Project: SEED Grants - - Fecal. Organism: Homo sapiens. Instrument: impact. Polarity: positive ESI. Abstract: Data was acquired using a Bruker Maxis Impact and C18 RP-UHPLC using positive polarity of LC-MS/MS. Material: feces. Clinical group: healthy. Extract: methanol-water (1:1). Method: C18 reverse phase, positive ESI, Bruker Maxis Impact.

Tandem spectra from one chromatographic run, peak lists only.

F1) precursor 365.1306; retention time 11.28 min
#m/e, Rel. Int.
365.132, 36
226.949, 29
161.018, 4
158.962, 79
90.976, 100

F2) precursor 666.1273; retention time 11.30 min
#m/e, Rel. Int.
663.443, 62
621.407, 90
563.369, 79
505.326, 86
496.323, 60
467.301, 82
447.285, 100
438.281, 91
409.262, 76
389.242, 65

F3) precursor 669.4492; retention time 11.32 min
#m/e, Rel. Int.
667.779, 100
667.445, 87

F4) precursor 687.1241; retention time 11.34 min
#m/e, Rel. Int.
687.127, 10
685.425, 3
668.782, 7
668.449, 22
668.114, 53
667.780, 95
667.446, 100

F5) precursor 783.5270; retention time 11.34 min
#m/e, Rel. Int.
783.528, 100
780.515, 10
780.188, 11
779.847, 16
764.847, 7
764.516, 7
667.782, 10
667.443, 7
265.958, 7
226.947, 9

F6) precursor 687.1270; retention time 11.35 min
#m/e, Rel. Int.
687.127, 17
685.425, 7
668.785, 8
668.450, 22
668.115, 54
667.780, 100
667.445, 98

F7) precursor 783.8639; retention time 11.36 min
#m/e, Rel. Int.
783.864, 100
780.515, 6
780.181, 8
764.848, 5
764.515, 3
764.187, 4
668.112, 4
667.781, 4
667.441, 4
226.948, 5

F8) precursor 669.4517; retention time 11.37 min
#m/e, Rel. Int.
667.780, 100
667.445, 87

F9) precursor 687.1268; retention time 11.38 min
#m/e, Rel. Int.
687.128, 48
685.425, 14
668.784, 6
668.450, 22
668.115, 52
667.781, 100
667.446, 100

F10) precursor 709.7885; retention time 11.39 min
#m/e, Rel. Int.
707.471, 15
687.799, 19
687.463, 35
687.128, 61
686.794, 69
686.457, 21
668.449, 18
668.115, 49
667.781, 100
667.444, 83

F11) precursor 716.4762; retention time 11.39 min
#m/e, Rel. Int.
716.479, 50
714.962, 7
697.454, 4
668.780, 10
668.451, 31
668.115, 78
667.782, 100
667.447, 47
226.949, 11
158.962, 4

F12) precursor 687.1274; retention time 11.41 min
#m/e, Rel. Int.
687.128, 100
685.426, 8
668.784, 5
668.449, 18
668.115, 42
667.781, 81
667.447, 81

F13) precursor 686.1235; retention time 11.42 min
#m/e, Rel. Int.
686.121, 33
682.690, 4
668.786, 5
668.449, 18
668.116, 49
667.781, 100
667.447, 100

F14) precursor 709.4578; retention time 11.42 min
#m/e, Rel. Int.
688.131, 12
687.797, 39
687.463, 69
687.128, 100
686.792, 90
686.456, 10
686.124, 12
668.114, 18
667.781, 32
667.446, 34

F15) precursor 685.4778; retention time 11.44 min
#m/e, Rel. Int.
682.694, 13
682.442, 16
682.193, 16
681.942, 10
668.446, 10
668.115, 37
667.781, 91
667.446, 100
447.289, 6
438.281, 7

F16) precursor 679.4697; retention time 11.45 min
#m/e, Rel. Int.
677.786, 40
677.447, 89
677.113, 100
676.779, 90
467.304, 27
438.784, 21
438.279, 27
409.263, 25
380.239, 23
226.945, 26

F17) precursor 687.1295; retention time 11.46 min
#m/e, Rel. Int.
687.130, 100
679.453, 1
668.451, 2
668.116, 4
667.782, 10
667.448, 9
467.304, 1
447.286, 1
409.265, 1
380.242, 1

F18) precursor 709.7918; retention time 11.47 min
#m/e, Rel. Int.
707.467, 6
688.133, 13
687.797, 32
687.464, 63
687.130, 100
686.795, 92
686.461, 6
686.123, 6
667.783, 6
667.449, 5

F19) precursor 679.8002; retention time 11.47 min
#m/e, Rel. Int.
677.448, 96
677.114, 100
676.777, 98
525.346, 44
496.326, 72
467.305, 69
447.291, 49
438.284, 67
409.262, 54
380.242, 45

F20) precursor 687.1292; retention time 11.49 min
#m/e, Rel. Int.
687.130, 100
679.450, 1
668.453, 1
668.116, 2
667.782, 3
667.449, 3
621.415, 1
467.307, 1
447.289, 1
438.285, 1

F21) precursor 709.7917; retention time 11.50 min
#m/e, Rel. Int.
707.964, 4
707.470, 4
688.468, 5
688.132, 14
687.797, 38
687.465, 70
687.130, 100
686.795, 98
686.123, 3

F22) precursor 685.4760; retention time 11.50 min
#m/e, Rel. Int.
682.448, 49
682.192, 65
679.449, 40
667.785, 77
667.447, 100
505.332, 40
496.322, 42
467.303, 45
447.285, 48
438.281, 44

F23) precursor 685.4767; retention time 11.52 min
#m/e, Rel. Int.
679.452, 65
667.778, 67
667.448, 100
621.410, 83
505.326, 62
496.323, 65
447.290, 81
438.284, 85
409.262, 76
389.247, 65

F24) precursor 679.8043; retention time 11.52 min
#m/e, Rel. Int.
677.452, 52
554.366, 47
525.345, 48
496.324, 71
467.303, 100
447.286, 87
438.283, 93
409.262, 74
389.247, 79
380.241, 66

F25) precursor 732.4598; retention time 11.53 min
#m/e, Rel. Int.
730.819, 21
730.484, 26
730.152, 23
729.723, 9
688.133, 10
687.795, 32
687.465, 61
687.129, 100
686.795, 95
226.950, 18

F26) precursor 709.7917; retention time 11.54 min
#m/e, Rel. Int.
688.466, 4
688.133, 14
687.798, 33
687.464, 69
687.130, 100
686.795, 96

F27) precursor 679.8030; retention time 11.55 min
#m/e, Rel. Int.
525.344, 44
505.331, 40
496.324, 71
467.305, 96
447.289, 75
438.784, 42
438.283, 99
409.264, 100
389.247, 68
380.241, 59

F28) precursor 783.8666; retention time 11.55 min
#m/e, Rel. Int.
783.866, 100
780.519, 2
780.189, 2
779.856, 1
765.176, 2
764.845, 2
687.134, 1
686.796, 2
438.288, 2
226.951, 3

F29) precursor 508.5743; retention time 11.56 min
#m/e, Rel. Int.
508.577, 100
506.561, 2
256.298, 3
197.972, 2
129.987, 11

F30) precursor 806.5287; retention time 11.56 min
#m/e, Rel. Int.
785.203, 9
784.868, 21
784.536, 39
784.201, 71
783.866, 100
783.533, 72
687.136, 9
362.922, 8
265.961, 14
226.948, 30

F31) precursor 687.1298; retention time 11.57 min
#m/e, Rel. Int.
687.130, 100
679.455, 1
467.304, 1
447.287, 1
438.282, 1
409.263, 1

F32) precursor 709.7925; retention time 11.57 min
#m/e, Rel. Int.
688.469, 4
688.133, 13
687.798, 33
687.465, 64
687.130, 100
686.796, 97

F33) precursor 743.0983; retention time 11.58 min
#m/e, Rel. Int.
740.980, 11
740.730, 17
688.134, 12
687.793, 27
687.464, 70
687.130, 100
686.795, 98
265.959, 35
226.950, 29
129.986, 11

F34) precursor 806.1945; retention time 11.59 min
#m/e, Rel. Int.
784.866, 22
784.536, 52
784.200, 79
783.866, 100
783.531, 88
687.134, 9
686.793, 8
362.920, 11
265.958, 18
226.950, 48

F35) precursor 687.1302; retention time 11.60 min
#m/e, Rel. Int.
687.130, 100
679.454, 1
467.304, 1
447.288, 1
438.282, 1

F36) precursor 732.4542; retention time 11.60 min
#m/e, Rel. Int.
730.819, 13
730.486, 19
730.154, 15
729.976, 8
688.132, 14
687.799, 34
687.465, 61
687.130, 100
686.796, 96
226.948, 12

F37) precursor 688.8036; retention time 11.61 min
#m/e, Rel. Int.
687.130, 100
686.795, 83

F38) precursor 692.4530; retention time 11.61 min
#m/e, Rel. Int.
692.451, 24
689.473, 15
689.136, 33
688.955, 19
688.802, 100
688.465, 39
688.128, 21
667.781, 31
667.448, 28
226.949, 26

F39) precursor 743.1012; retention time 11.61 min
#m/e, Rel. Int.
740.982, 9
740.730, 7
740.483, 8
688.134, 10
687.798, 32
687.466, 55
687.131, 100
686.796, 93
265.961, 33
226.948, 28

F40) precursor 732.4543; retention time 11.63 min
#m/e, Rel. Int.
730.819, 13
730.483, 18
730.150, 14
706.476, 7
688.132, 12
687.798, 28
687.465, 54
687.130, 100
686.797, 87
226.949, 11

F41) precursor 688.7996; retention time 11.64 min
#m/e, Rel. Int.
687.130, 100
686.795, 83

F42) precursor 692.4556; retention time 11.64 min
#m/e, Rel. Int.
692.457, 31
689.138, 34
688.955, 27
688.801, 100
688.462, 29
687.465, 16
667.783, 19
667.452, 18
226.950, 31
216.922, 16

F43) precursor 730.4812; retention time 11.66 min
#m/e, Rel. Int.
730.481, 12
706.811, 10
706.475, 16
706.141, 14
688.136, 9
687.799, 28
687.465, 59
687.129, 100
686.795, 93
226.950, 7

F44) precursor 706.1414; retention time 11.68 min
#m/e, Rel. Int.
706.144, 19
688.136, 8
687.801, 25
687.466, 61
687.132, 95
686.797, 100
226.950, 11

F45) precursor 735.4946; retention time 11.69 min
#m/e, Rel. Int.
735.494, 18
718.723, 4
688.471, 3
688.137, 12
687.800, 27
687.465, 54
687.132, 100
686.798, 69
226.949, 13
158.962, 4

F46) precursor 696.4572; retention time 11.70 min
#m/e, Rel. Int.
696.462, 100
693.454, 14
680.968, 11
680.717, 14
677.951, 9
672.118, 7
671.787, 15
226.950, 33
216.920, 7
158.966, 8

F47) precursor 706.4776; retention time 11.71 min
#m/e, Rel. Int.
706.480, 46
688.136, 8
687.801, 23
687.467, 54
687.132, 100
686.797, 94
226.949, 10

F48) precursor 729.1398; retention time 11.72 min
#m/e, Rel. Int.
707.149, 15
706.813, 45
706.478, 62
706.146, 75
705.806, 15
705.472, 16
687.800, 20
687.467, 53
687.133, 86
686.798, 100

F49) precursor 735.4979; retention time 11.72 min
#m/e, Rel. Int.
735.498, 23
733.480, 6
733.232, 6
688.136, 13
687.802, 35
687.467, 66
687.132, 100
686.797, 81
226.950, 22
158.965, 5

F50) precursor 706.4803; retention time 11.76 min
#m/e, Rel. Int.
706.480, 100
688.139, 2
687.802, 10
687.467, 22
687.132, 41
686.798, 38
226.950, 6
158.963, 2

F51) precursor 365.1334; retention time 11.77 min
#m/e, Rel. Int.
365.135, 35
363.214, 3
226.950, 24
158.963, 72
90.976, 100

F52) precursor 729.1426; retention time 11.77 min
#m/e, Rel. Int.
707.485, 14
707.150, 30
706.814, 67
706.480, 100
706.145, 93
705.808, 7
705.472, 7
687.467, 13
687.134, 21
686.799, 21

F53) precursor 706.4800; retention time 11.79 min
#m/e, Rel. Int.
706.480, 100
688.138, 1
687.801, 4
687.468, 8
687.132, 15
686.799, 16
467.302, 1
447.292, 1
226.950, 4
158.963, 1

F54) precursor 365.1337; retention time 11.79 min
#m/e, Rel. Int.
365.135, 36
243.098, 3
226.950, 38
158.963, 71
129.986, 4
90.976, 100

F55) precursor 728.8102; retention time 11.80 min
#m/e, Rel. Int.
707.821, 5
707.484, 15
707.150, 39
706.815, 71
706.481, 100
706.145, 86
705.805, 5
687.468, 6
687.132, 8
686.799, 8

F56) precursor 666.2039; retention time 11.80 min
#m/e, Rel. Int.
666.203, 100
664.457, 22
664.187, 15
663.939, 31
663.688, 37
663.450, 42
265.961, 10
226.949, 44
158.964, 13
90.975, 7

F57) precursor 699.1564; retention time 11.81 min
#m/e, Rel. Int.
697.210, 12
696.959, 26
696.707, 31
696.464, 39
696.130, 13
467.307, 16
438.285, 19
409.266, 12
226.950, 100
158.963, 20

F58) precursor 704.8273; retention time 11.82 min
#m/e, Rel. Int.
687.466, 23
687.134, 54
686.799, 60
679.458, 11
467.307, 10
438.288, 9
409.264, 9
362.923, 12
226.950, 100
158.964, 19

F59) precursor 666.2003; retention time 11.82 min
#m/e, Rel. Int.
666.202, 100
664.460, 16
664.189, 18
663.938, 19
663.685, 32
663.443, 33
642.110, 5
226.950, 35
158.964, 7
90.976, 9

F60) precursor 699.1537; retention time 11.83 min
#m/e, Rel. Int.
696.957, 27
696.708, 29
696.460, 44
554.368, 15
496.326, 21
467.304, 20
438.287, 29
409.265, 17
226.951, 100
158.963, 25

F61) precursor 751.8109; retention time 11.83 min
#m/e, Rel. Int.
750.171, 22
749.839, 23
749.499, 23
736.486, 7
707.485, 12
707.147, 32
706.816, 69
706.481, 100
706.148, 83
226.949, 8

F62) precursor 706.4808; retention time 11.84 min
#m/e, Rel. Int.
706.481, 100
687.470, 1
687.134, 3
686.799, 2
496.328, 1
467.306, 1
447.290, 1
438.287, 1
226.951, 2
158.963, 1

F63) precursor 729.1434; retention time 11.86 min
#m/e, Rel. Int.
707.818, 4
707.484, 14
707.150, 33
706.816, 60
706.481, 100
706.147, 95

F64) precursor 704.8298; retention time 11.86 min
#m/e, Rel. Int.
687.464, 12
687.133, 21
686.800, 27
496.328, 15
467.309, 19
447.290, 13
438.286, 15
362.923, 16
226.950, 100
158.964, 20

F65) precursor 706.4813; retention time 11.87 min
#m/e, Rel. Int.
706.481, 100
687.134, 1
686.803, 1
525.348, 1
496.328, 1
467.308, 1
447.289, 1
438.286, 1
409.265, 1
226.950, 1

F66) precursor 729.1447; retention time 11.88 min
#m/e, Rel. Int.
707.819, 5
707.484, 13
707.150, 31
706.817, 65
706.482, 100
706.146, 100

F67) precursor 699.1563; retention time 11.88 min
#m/e, Rel. Int.
696.710, 21
525.347, 23
496.328, 35
467.308, 40
447.291, 22
438.287, 38
409.264, 39
380.244, 21
226.951, 100
158.963, 25

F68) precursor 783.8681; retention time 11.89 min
#m/e, Rel. Int.
783.871, 100
781.011, 2
769.755, 2
707.153, 4
706.813, 8
706.481, 10
706.150, 8
496.333, 2
265.961, 3
226.950, 8

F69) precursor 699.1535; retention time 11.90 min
#m/e, Rel. Int.
525.348, 23
496.328, 36
467.307, 55
447.288, 36
438.287, 48
409.266, 43
389.249, 24
380.245, 36
226.951, 100
158.962, 30

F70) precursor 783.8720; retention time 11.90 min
#m/e, Rel. Int.
783.870, 100
781.019, 2
780.764, 3
780.501, 2
766.503, 2
706.815, 5
706.479, 9
706.148, 4
265.961, 4
226.950, 7

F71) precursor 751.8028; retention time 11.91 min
#m/e, Rel. Int.
750.172, 13
749.838, 14
749.507, 14
707.822, 5
707.487, 15
707.151, 34
706.816, 63
706.482, 100
706.148, 96
226.950, 6

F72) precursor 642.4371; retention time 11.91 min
#m/e, Rel. Int.
642.438, 100
640.372, 4
639.873, 3
639.390, 8
437.254, 3
304.977, 4
265.961, 6
226.955, 7
129.985, 10
90.976, 4

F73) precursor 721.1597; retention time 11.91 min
#m/e, Rel. Int.
721.157, 100
719.486, 10
706.823, 10
706.480, 27
706.149, 35
265.961, 14
243.940, 17
226.951, 70
158.964, 16
135.002, 9

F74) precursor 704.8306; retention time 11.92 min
#m/e, Rel. Int.
679.457, 22
505.333, 22
496.327, 23
467.307, 27
447.290, 25
438.287, 32
409.267, 24
380.245, 21
226.951, 100
158.964, 23

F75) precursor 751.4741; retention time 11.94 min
#m/e, Rel. Int.
749.838, 19
749.502, 15
725.828, 4
725.493, 6
707.821, 4
707.483, 12
707.150, 42
706.816, 71
706.482, 100
706.148, 98

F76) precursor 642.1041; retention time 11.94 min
#m/e, Rel. Int.
642.101, 100
640.391, 4
639.375, 3
639.092, 4
638.770, 4
265.964, 10
226.946, 8
197.974, 4
158.965, 8
129.986, 9

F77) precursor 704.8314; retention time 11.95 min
#m/e, Rel. Int.
679.458, 26
621.416, 20
505.331, 21
496.329, 24
467.308, 30
447.290, 25
438.287, 26
409.264, 27
226.951, 100
158.964, 28

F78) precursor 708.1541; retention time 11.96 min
#m/e, Rel. Int.
706.483, 100
706.148, 82

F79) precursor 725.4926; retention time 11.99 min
#m/e, Rel. Int.
725.495, 7
707.487, 9
707.152, 28
706.818, 62
706.483, 100
706.148, 99

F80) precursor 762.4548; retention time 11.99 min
#m/e, Rel. Int.
758.993, 6
744.241, 6
707.490, 11
707.152, 26
706.817, 62
706.483, 99
706.148, 100
226.950, 24
216.922, 8
158.963, 7

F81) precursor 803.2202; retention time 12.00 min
#m/e, Rel. Int.
803.221, 100
784.538, 11
784.208, 16
783.872, 14
783.534, 17
706.485, 7
706.150, 8
362.926, 10
226.951, 36
158.965, 7

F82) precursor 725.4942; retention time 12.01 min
#m/e, Rel. Int.
725.493, 11
707.485, 9
707.151, 26
706.818, 59
706.483, 100
706.149, 95

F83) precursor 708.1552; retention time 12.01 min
#m/e, Rel. Int.
706.483, 100
706.148, 82

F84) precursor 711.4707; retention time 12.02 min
#m/e, Rel. Int.
711.474, 13
709.743, 9
708.489, 13
708.153, 44
707.820, 100
707.488, 35
707.150, 13
706.810, 5
687.137, 4
226.951, 5

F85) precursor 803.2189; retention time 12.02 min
#m/e, Rel. Int.
803.221, 100
784.531, 6
784.204, 8
783.870, 14
783.529, 15
706.482, 8
706.144, 8
362.925, 7
226.950, 25
158.964, 9

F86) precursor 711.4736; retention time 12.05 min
#m/e, Rel. Int.
711.476, 16
709.731, 8
709.488, 7
708.486, 15
708.155, 38
707.821, 100
707.488, 35
707.152, 14
706.814, 8
226.952, 7

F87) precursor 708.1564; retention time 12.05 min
#m/e, Rel. Int.
706.483, 100
706.149, 81

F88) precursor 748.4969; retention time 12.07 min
#m/e, Rel. Int.
726.497, 12
726.165, 20
725.833, 36
725.494, 33
725.164, 11
724.825, 10
707.154, 26
706.819, 57
706.485, 100
706.149, 94

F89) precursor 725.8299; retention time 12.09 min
#m/e, Rel. Int.
725.832, 42
722.479, 4
707.489, 10
707.154, 22
706.820, 58
706.486, 100
706.151, 92

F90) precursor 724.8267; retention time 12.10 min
#m/e, Rel. Int.
724.824, 8
722.476, 4
722.231, 5
721.977, 4
707.491, 4
707.153, 22
706.819, 58
706.485, 100
706.151, 76

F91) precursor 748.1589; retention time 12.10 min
#m/e, Rel. Int.
726.501, 22
726.166, 46
725.832, 55
725.498, 60
707.490, 12
707.153, 24
706.819, 68
706.485, 100
706.152, 81
226.951, 17

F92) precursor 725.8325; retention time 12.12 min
#m/e, Rel. Int.
725.833, 76
722.483, 4
707.489, 11
707.154, 27
706.820, 54
706.484, 95
706.151, 100

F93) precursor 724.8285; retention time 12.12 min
#m/e, Rel. Int.
724.825, 11
722.479, 6
722.232, 6
721.980, 4
707.486, 6
707.155, 22
706.819, 58
706.485, 100
706.150, 90
226.951, 5

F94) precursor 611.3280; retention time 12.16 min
#m/e, Rel. Int.
611.328, 100
608.914, 12
608.670, 11
608.418, 24
608.165, 22
607.917, 23
362.925, 10
226.953, 25
200.953, 23
158.965, 14

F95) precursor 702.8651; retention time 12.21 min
#m/e, Rel. Int.
699.380, 5
430.916, 6
362.926, 14
294.940, 5
227.956, 5
226.952, 100
158.965, 25
90.977, 9

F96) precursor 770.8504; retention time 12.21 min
#m/e, Rel. Int.
430.915, 15
362.927, 24
294.938, 6
227.956, 5
226.952, 100
158.965, 16
90.977, 5
